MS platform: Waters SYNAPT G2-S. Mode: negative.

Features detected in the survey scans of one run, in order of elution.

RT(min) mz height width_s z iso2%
2.61 633.037 3.5e2 12 - -
2.63 504.008 1.3e3 35 - -
2.63 430.003 9.6e2 30 - -
2.63 639.980 8.1e2 34 - -
2.63 565.977 5.6e2 21 - -
2.67 394.889 4.1e2 12 - -
2.67 338.058 3.6e2 12 - -
2.68 330.879 6.9e2 71 - -
2.68 514.890 4.6e2 5 - -
2.68 322.911 3.5e2 7 - -
2.72 462.036 6.9e2 16 - -
2.73 566.121 2.2e3 6 1 -
2.73 326.124 6.9e2 11 - -
2.73 382.897 4.0e2 7 - -
2.73 321.856 3.5e2 19 - -
2.73 456.017 3.5e2 11 - -
2.75 394.048 1.2e3 13 1 -
2.75 326.062 1.1e3 11 1 -
2.75 588.102 8.6e2 7 - -
2.75 320.044 7.0e2 13 - -
2.78 394.111 2.0e3 12 1 -
2.78 258.074 1.4e3 14 1 -
2.78 384.082 6.4e2 10 - -
2.78 278.103 4.7e2 8 - -
2.78 318.095 4.0e2 15 - -
2.80 236.092 1.0e3 14 - -
2.80 304.078 4.7e2 17 - -
2.80 430.839 4.2e2 24 - -
2.80 322.905 3.9e2 12 - -
2.81 202.018 1.2e3 8 - -
2.81 265.082 1.0e3 8 - -
2.81 272.882 6.3e2 48 - -
2.81 530.023 4.7e2 17 - -
2.83 571.129 5.5e2 5 - -
2.85 254.926 4.8e2 25 - -
2.85 196.921 3.6e2 11 - -
2.87 244.887 4.7e2 16 - -
2.87 240.870 4.0e2 36 - -
2.88 243.880 1.2e3 96 - -
2.90 304.097 5.7e2 4 - -
2.90 317.050 4.4e2 4 - -
2.90 135.031 4.1e2 13 - -
2.92 588.103 1.7e3 6 1 -
2.92 249.062 1.6e3 8 - -
2.92 610.085 8.8e2 8 1 -
2.92 148.900 4.6e2 29 - -
2.92 271.075 3.8e2 20 - -
2.93 566.122 3.2e3 6 1 15
2.93 534.845 4.5e2 8 - -
2.93 324.863 3.5e2 23 - -
2.96 364.100 5.7e2 10 - -
3.00 254.922 5.0e2 11 - -
3.00 374.905 3.9e2 13 - -
3.01 595.140 6.5e2 4 - -
3.01 281.247 4.4e2 27 - -
3.03 586.851 3.7e2 13 - -
3.05 728.099 1.9e3 8 1 -
3.05 411.107 1.3e3 4 - -
3.05 796.090 1.0e3 5 - -
3.05 389.060 7.0e2 6 - -
3.05 438.031 6.5e2 6 - -
3.05 407.995 4.6e2 5 - -
3.05 341.564 4.6e2 7 - -
3.07 706.118 3.5e3 8 1 17
3.07 240.085 2.9e3 4 1 -
3.07 459.195 2.1e3 6 1 -
3.07 376.059 1.9e3 5 - -
3.07 302.055 1.8e3 5 - -
3.07 146.082 1.6e3 6 - -
3.07 354.076 1.2e3 8 1 -
3.07 422.064 1.2e3 6 - -
3.07 444.046 1.2e3 6 - -
3.07 370.042 1.0e3 4 - -
3.07 276.062 9.7e2 5 - -
3.07 272.022 7.0e2 7 - -
3.07 490.050 6.7e2 8 - -
3.07 558.039 6.6e2 4 - -
3.07 506.017 6.4e2 4 - -
3.07 330.117 6.1e2 7 - -
3.07 574.003 5.6e2 5 - -
3.07 358.146 4.9e2 4 - -
3.07 580.022 3.4e2 5 - -
3.08 824.207 7.4e2 6 - -
3.08 796.083 7.0e2 8 1 31
3.08 512.033 6.8e2 5 - -
3.08 331.572 5.3e2 9 - -
3.08 271.017 4.0e2 8 - -
3.08 251.097 3.7e2 13 - -
3.08 592.872 3.7e2 29 - -
3.10 382.100 1.8e3 5 - -
3.10 154.947 5.6e2 38 - -
3.10 244.889 5.6e2 11 - -
3.12 164.928 3.9e2 27 - -
3.15 265.026 6.5e2 9 - -
3.16 321.857 4.2e2 17 - -
3.16 366.929 4.1e2 23 - -
3.16 602.828 3.8e2 22 - -
3.18 254.917 7.9e2 16 - -
3.18 226.877 4.8e2 19 - -
3.18 190.928 4.3e2 51 - -
